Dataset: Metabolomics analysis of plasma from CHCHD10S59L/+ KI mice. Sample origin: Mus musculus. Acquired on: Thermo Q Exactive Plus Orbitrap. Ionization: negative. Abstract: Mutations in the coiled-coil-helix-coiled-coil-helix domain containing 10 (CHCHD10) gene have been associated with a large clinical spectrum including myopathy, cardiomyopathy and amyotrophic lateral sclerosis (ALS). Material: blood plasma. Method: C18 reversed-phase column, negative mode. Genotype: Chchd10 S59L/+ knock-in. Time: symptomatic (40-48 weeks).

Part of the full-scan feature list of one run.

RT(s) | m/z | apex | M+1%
908 | 100.932 | 2.3e5 | -
909 | 84.989 | 2.5e5 | -
909 | 115.952 | 1.5e5 | -
910 | 224.185 | 1.6e5 | -
910 | 309.280 | 4.0e5 | 22
910 | 281.143 | 1.6e5 | -
910 | 146.922 | 1.6e5 | -
911 | 114.933 | 6.2e5 | -
912 | 860.568 | 3.2e5 | 49
912 | 580.340 | 2.6e5 | 40
912 | 114.989 | 1.8e5 | -
914 | 833.540 | 1.0e6 | -
914 | 409.312 | 2.0e5 | 42
915 | 114.989 | 1.9e5 | -
915 | 465.305 | 4.2e5 | -
915 | 142.928 | 1.6e5 | -
916 | 100.932 | 2.4e5 | -
916 | 131.034 | 3.6e5 | -
916 | 114.989 | 2.0e5 | -
917 | 115.907 | 3.0e5 | -
917 | 114.989 | 1.6e5 | -
919 | 97.930 | 2.4e5 | -
919 | 114.989 | 1.9e5 | -
920 | 479.302 | 2.2e5 | 38
920 | 857.677 | 1.5e5 | -
920 | 146.960 | 5.5e5 | -
921 | 101.923 | 1.9e5 | -
921 | 858.553 | 4.5e5 | 43
922 | 114.989 | 1.9e5 | -
922 | 237.117 | 3.4e5 | -
922 | 89.023 | 5.8e5 | -
922 | 115.932 | 2.9e5 | -
922 | 101.023 | 1.5e5 | -
923 | 133.923 | 2.2e5 | -
923 | 341.270 | 2.0e5 | -
924 | 393.172 | 3.6e5 | -
924 | 830.593 | 2.3e5 | -
925 | 114.933 | 5.2e5 | -
925 | 383.354 | 3.7e5 | 35
925 | 100.932 | 2.7e5 | -
927 | 115.932 | 2.3e5 | -
928 | 89.023 | 5.6e5 | -
928 | 97.930 | 2.3e5 | -
928 | 114.989 | 1.9e5 | -
930 | 114.989 | 1.5e5 | -
931 | 159.946 | 1.6e5 | -
931 | 100.925 | 4.9e5 | -
931 | 564.346 | 4.0e5 | 34
931 | 146.997 | 2.1e5 | -
932 | 114.933 | 5.1e5 | -
932 | 802.562 | 2.5e5 | -
932 | 114.989 | 1.7e5 | -
932 | 466.308 | 1.5e5 | -
932 | 862.583 | 7.5e5 | -
934 | 863.586 | 3.7e5 | -
934 | 844.572 | 2.2e5 | 56
934 | 114.989 | 2.0e5 | -
934 | 146.960 | 5.0e5 | -
934 | 114.933 | 4.9e5 | -
935 | 417.341 | 3.9e5 | -
935 | 100.925 | 4.9e5 | -
936 | 114.933 | 5.4e5 | -
936 | 97.930 | 2.3e5 | -
937 | 311.296 | 1.5e5 | -
937 | 101.023 | 1.5e5 | -
938 | 114.989 | 2.2e5 | -
938 | 130.983 | 1.7e5 | -
939 | 667.480 | 1.9e5 | -
939 | 100.932 | 2.7e5 | -
939 | 114.989 | 2.0e5 | -
941 | 820.572 | 1.9e5 | 61
941 | 113.988 | 6.2e5 | -
941 | 443.230 | 3.3e5 | 35
941 | 860.568 | 9.2e5 | 53
941 | 146.960 | 4.7e5 | -
941 | 472.232 | 2.4e5 | 39
943 | 114.989 | 2.0e5 | -
943 | 142.928 | 1.5e5 | -
944 | 816.541 | 1.1e6 | 50
944 | 89.023 | 5.8e5 | -
944 | 459.380 | 3.2e5 | -
945 | 621.438 | 4.5e5 | 39
946 | 385.315 | 1.1e6 | 27
946 | 101.923 | 1.7e5 | -
946 | 114.989 | 2.1e5 | -
946 | 525.360 | 1.5e5 | -
946 | 362.238 | 1.8e5 | -
947 | 114.933 | 4.8e5 | -
948 | 114.989 | 1.7e5 | -
949 | 115.887 | 1.5e5 | -
950 | 842.557 | 2.2e5 | 55
951 | 114.989 | 1.9e5 | -
951 | 100.932 | 6.3e5 | -
952 | 536.389 | 5.5e5 | -
953 | 117.924 | 5.3e5 | -
953 | 100.925 | 5.6e5 | -
953 | 114.933 | 4.4e5 | -
954 | 846.588 | 5.2e5 | 44
954 | 114.989 | 1.7e5 | -
957 | 187.097 | 2.6e5 | -
958 | 115.887 | 1.5e5 | -
958 | 100.925 | 6.0e5 | -
959 | 405.193 | 2.6e5 | -
959 | 161.947 | 1.5e5 | -
959 | 114.989 | 2.0e5 | -
960 | 744.564 | 4.5e5 | 39
960 | 338.210 | 4.1e5 | -
960 | 819.560 | 1.8e5 | -
962 | 101.923 | 1.6e5 | -
963 | 114.933 | 4.7e5 | -
963 | 114.989 | 1.6e5 | -
964 | 745.552 | 4.7e5 | 42
969 | 100.925 | 5.2e5 | 7
970 | 114.989 | 1.8e5 | -
971 | 845.576 | 2.3e5 | -
971 | 733.551 | 1.6e5 | 46
972 | 100.925 | 5.1e5 | -
972 | 391.226 | 2.0e5 | -
972 | 130.983 | 2.7e5 | -
973 | 844.573 | 4.1e5 | -
973 | 114.933 | 4.1e5 | -
973 | 114.989 | 1.9e5 | -
974 | 100.925 | 4.9e5 | 13
976 | 114.933 | 4.5e5 | -
977 | 511.329 | 2.5e5 | -
977 | 112.972 | 1.5e5 | -
977 | 115.932 | 4.2e5 | -
977 | 115.907 | 3.8e5 | -
977 | 112.997 | 1.6e5 | -
978 | 173.925 | 5.4e5 | -
981 | 556.308 | 1.7e5 | 50
981 | 89.023 | 3.9e5 | -
982 | 747.567 | 5.2e5 | 51
983 | 112.996 | 1.7e5 | -
984 | 115.932 | 2.4e5 | -
984 | 668.457 | 3.0e5 | 43
985 | 582.511 | 3.9e5 | 37
985 | 117.924 | 9.2e5 | -
985 | 256.156 | 4.7e5 | 13
985 | 224.129 | 4.3e5 | -
985 | 535.386 | 4.1e5 | 38
985 | 115.953 | 2.1e5 | -
985 | 383.190 | 1.5e5 | -
985 | 128.949 | 9.4e5 | -
985 | 114.933 | 5.3e5 | -
985 | 514.276 | 4.7e5 | 42
985 | 100.932 | 3.9e5 | -
985 | 133.923 | 3.1e5 | -
985 | 134.894 | 2.3e5 | -
985 | 355.159 | 1.6e5 | -
985 | 115.952 | 2.6e5 | -
986 | 617.390 | 2.4e5 | 39
989 | 115.907 | 2.0e5 | -
